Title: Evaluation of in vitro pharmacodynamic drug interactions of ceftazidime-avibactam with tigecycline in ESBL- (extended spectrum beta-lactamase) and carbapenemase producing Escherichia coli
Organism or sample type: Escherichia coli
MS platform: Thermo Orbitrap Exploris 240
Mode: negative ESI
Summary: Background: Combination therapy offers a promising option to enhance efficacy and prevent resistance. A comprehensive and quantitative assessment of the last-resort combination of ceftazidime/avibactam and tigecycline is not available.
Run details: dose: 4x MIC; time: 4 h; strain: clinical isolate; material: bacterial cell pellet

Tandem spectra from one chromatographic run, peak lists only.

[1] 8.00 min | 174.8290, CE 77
strong (>30%): 174.8280
weak (<5%): 169.3046 148.4081 76.8185 69.0722 41.4079 42.9413 61.1036 60.6906

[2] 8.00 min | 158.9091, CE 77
strong (>30%): 61.9885 158.9092
medium (5-30%): 59.0140 97.0662
weak (<5%): 114.9197

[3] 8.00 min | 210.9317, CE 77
strong (>30%): 61.9884
weak (<5%): 62.9854

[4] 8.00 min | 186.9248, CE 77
strong (>30%): 61.9884
medium (5-30%): 186.9243 125.0974 63.9927
weak (<5%): 59.0140 102.8551 87.9435 56.0405 45.9935 44.0337

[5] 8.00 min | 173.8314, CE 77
strong (>30%): 173.8311
medium (5-30%): 61.9885 56.4281 148.4039 116.6841

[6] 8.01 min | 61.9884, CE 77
strong (>30%): 61.9884
medium (5-30%): 45.9935

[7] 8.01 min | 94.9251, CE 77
strong (>30%): 94.9251 76.9702

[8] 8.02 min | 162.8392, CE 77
strong (>30%): 162.8396
weak (<5%): 61.9885 55.9184 57.9964

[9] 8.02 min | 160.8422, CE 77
strong (>30%): 160.8424
weak (<5%): 61.9883 65.9566 71.7866 87.3503 137.4747

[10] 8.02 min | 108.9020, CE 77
strong (>30%): 108.9020
medium (5-30%): 67.0304 96.0550 53.9999

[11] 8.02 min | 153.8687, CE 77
strong (>30%): 153.8688 47.9995
weak (<5%): 97.8598 77.9870 97.9225 61.0078 61.0027

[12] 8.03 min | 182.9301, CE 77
strong (>30%): 61.9884 182.9306
medium (5-30%): 51.7743
weak (<5%): 98.0915

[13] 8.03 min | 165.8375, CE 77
strong (>30%): 165.8375
medium (5-30%): 131.0097 44.2478

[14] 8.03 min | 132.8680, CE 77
strong (>30%): 132.8680
weak (<5%): 59.0138 44.6626 69.4785 41.1223 83.6735

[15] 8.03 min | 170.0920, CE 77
strong (>30%): 153.0652 170.0921 72.0093
medium (5-30%): 129.3788 42.4853 80.6459 124.4223 51.2307 42.2235 65.2867

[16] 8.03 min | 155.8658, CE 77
strong (>30%): 57.9758 66.7050 87.8191 96.3754
medium (5-30%): 44.8682

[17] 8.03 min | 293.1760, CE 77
strong (>30%): 221.1542 220.1465 236.1063

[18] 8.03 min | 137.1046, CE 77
strong (>30%): 137.1047
medium (5-30%): 93.0348
weak (<5%): 105.3910 84.3533 105.3822 115.5250

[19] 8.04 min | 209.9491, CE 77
strong (>30%): 96.9043 46.9825 83.7105 87.2856 71.1566 65.2007

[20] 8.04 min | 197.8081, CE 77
strong (>30%): 60.4299 116.5649 62.1769 68.5742 44.7594 98.1417

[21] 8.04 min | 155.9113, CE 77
strong (>30%): 59.0138 45.6633 89.4430 97.3092 61.2164 45.7592 63.4878

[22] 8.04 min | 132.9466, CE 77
strong (>30%): 59.0140
medium (5-30%): 40.9155

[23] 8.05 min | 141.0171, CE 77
strong (>30%): 59.0140

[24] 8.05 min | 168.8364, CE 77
strong (>30%): 102.5244 56.4542 46.7086 43.5124 62.1881 93.6262 43.5596

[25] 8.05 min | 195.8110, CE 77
strong (>30%): 161.7168 94.0971 54.8141

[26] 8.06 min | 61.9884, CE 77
strong (>30%): 61.9885
medium (5-30%): 45.9935
weak (<5%): 48.9289

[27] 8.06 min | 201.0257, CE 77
strong (>30%): 59.0139
medium (5-30%): 157.0361 201.0258

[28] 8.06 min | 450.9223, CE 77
strong (>30%): 59.0139 156.9912
weak (<5%): 128.1375 72.0746

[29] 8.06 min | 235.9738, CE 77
strong (>30%): 59.0139
medium (5-30%): 135.7043 105.8575 62.4910 51.8386 87.7793 54.1667

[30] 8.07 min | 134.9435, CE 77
strong (>30%): 59.0140
medium (5-30%): 92.0262

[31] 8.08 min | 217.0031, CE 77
strong (>30%): 59.0139 174.9929
medium (5-30%): 217.0032
weak (<5%): 70.2958 199.4270 66.5276

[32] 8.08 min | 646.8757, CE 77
strong (>30%): 156.9910
weak (<5%): 137.5663 100.0203 454.6282 187.7502 96.8339

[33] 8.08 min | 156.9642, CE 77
strong (>30%): 59.0139

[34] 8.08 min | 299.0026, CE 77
strong (>30%): 59.0140 201.0258
medium (5-30%): 130.8398 106.0619

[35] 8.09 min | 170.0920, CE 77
strong (>30%): 153.0656 170.0924 72.0094
medium (5-30%): 80.0838

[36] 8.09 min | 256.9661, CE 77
strong (>30%): 59.0139
medium (5-30%): 92.2608 70.2073 73.8265 81.8599

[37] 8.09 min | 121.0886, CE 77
strong (>30%): 121.0887
medium (5-30%): 99.9880 49.8602 114.5883

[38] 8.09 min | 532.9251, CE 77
strong (>30%): 59.0139 141.0167
medium (5-30%): 414.4716 149.8966

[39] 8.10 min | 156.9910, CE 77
strong (>30%): 59.0139

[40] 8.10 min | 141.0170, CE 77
strong (>30%): 59.0139

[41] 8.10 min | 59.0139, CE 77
strong (>30%): 59.0140 42.0070

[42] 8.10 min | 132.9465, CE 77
strong (>30%): 59.0139
medium (5-30%): 41.6510 63.3875 55.4197

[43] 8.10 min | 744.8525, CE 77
strong (>30%): 156.9910
weak (<5%): 94.6464 114.8296 91.7193 214.1167 261.5152 97.8947 208.3788

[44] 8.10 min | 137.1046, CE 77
strong (>30%): 137.1048
medium (5-30%): 62.6539
weak (<5%): 56.4878

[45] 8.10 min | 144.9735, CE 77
strong (>30%): 44.9983 59.0140
medium (5-30%): 139.1226 76.0040

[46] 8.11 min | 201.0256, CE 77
strong (>30%): 59.0139
medium (5-30%): 157.0360 201.0263

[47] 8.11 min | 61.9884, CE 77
strong (>30%): 61.9884
medium (5-30%): 45.9935

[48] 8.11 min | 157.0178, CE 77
strong (>30%): 59.0139

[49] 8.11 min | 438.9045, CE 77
strong (>30%): 59.0139
medium (5-30%): 123.1600 104.0321 368.3857

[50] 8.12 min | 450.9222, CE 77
strong (>30%): 59.0139 156.9911

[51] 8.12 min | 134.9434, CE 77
strong (>30%): 59.0141 59.9204

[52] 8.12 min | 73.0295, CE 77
strong (>30%): 73.0297
medium (5-30%): 40.3472

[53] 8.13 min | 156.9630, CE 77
strong (>30%): 59.0139

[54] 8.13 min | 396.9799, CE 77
strong (>30%): 201.0252 59.0139
medium (5-30%): 331.3658 150.1378 58.0862

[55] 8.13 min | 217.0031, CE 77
strong (>30%): 59.0139
medium (5-30%): 174.9926 217.0032
weak (<5%): 196.9965

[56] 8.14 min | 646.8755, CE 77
strong (>30%): 156.9910
weak (<5%): 250.7718 229.9890 143.1669 189.7896

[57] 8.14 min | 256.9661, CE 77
strong (>30%): 59.0140
medium (5-30%): 71.1207 52.1244 127.1912 191.6491 107.6503 131.6927 85.9678 88.1368

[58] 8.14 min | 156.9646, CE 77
strong (>30%): 59.0139

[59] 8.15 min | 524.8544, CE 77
strong (>30%): 132.9463
medium (5-30%): 59.0139 307.5932 196.2122 101.6988 371.4770 236.4089 65.4056 74.4965

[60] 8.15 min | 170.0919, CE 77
strong (>30%): 153.0659 170.0923
medium (5-30%): 119.2054 65.5889 69.8715 61.0496

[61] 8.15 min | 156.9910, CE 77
strong (>30%): 59.0139

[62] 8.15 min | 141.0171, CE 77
strong (>30%): 59.0139

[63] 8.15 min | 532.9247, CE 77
strong (>30%): 59.0138 141.0172
medium (5-30%): 104.8610 130.0255
